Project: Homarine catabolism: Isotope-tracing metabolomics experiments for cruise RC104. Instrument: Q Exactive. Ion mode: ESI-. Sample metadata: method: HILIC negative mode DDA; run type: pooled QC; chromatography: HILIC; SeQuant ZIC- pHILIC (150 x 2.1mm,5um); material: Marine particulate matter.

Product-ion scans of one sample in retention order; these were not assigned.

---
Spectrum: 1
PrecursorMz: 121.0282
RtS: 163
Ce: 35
moz: [121.028, 65.997, 93.033, 94.992, 65.013, 58.062, 84.902]
rel_int: [999, 224, 174, 68, 43, 42, 38]

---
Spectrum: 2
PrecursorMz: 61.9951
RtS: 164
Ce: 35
moz: [61.987, 61.995, 60.992]
rel_int: [999, 447, 9]

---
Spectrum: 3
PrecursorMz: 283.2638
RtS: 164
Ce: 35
moz: [283.264]
rel_int: [999]

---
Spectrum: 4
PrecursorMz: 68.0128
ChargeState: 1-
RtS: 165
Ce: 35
moz: [68.013, 50.002, 65.997, 63.836, 64.005, 66.457, 52.233, 62.117, 63.780]
rel_int: [999, 337, 26, 13, 12, 12, 11, 11, 10]

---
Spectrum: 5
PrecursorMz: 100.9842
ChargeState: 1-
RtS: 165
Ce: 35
moz: [56.995, 74.993, 60.992, 58.029, 84.950, 69.924, 97.028, 73.083, 61.083]
rel_int: [999, 672, 440, 336, 219, 184, 169, 164, 154]

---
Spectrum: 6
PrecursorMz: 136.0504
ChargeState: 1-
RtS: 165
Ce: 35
moz: [136.051, 118.040, 109.039, 67.029, 93.033, 65.013, 66.008, 63.961, 65.997, 125.104]
rel_int: [999, 779, 470, 445, 408, 369, 333, 327, 317, 303]

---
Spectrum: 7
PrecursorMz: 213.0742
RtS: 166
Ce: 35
moz: [213.078, 64.969, 149.115, 63.961, 147.100, 142.004, 93.053, 141.000, 92.049, 136.043]
rel_int: [999, 203, 112, 96, 75, 47, 37, 37, 30, 28]

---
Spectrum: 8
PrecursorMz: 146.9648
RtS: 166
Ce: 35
moz: [61.987, 105.045, 119.024, 106.040, 120.056]
rel_int: [999, 85, 61, 41, 40]

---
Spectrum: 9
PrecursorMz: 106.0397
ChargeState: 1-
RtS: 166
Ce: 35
moz: [106.040, 65.013, 64.018, 79.029, 59.995]
rel_int: [999, 138, 118, 8, 7]

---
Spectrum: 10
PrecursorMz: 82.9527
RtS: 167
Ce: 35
moz: [82.953, 66.958]
rel_int: [999, 43]

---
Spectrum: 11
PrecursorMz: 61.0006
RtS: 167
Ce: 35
moz: [60.992]
rel_int: [999]

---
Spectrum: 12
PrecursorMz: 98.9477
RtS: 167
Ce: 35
moz: [98.948, 82.953, 75.966]
rel_int: [999, 20, 6]
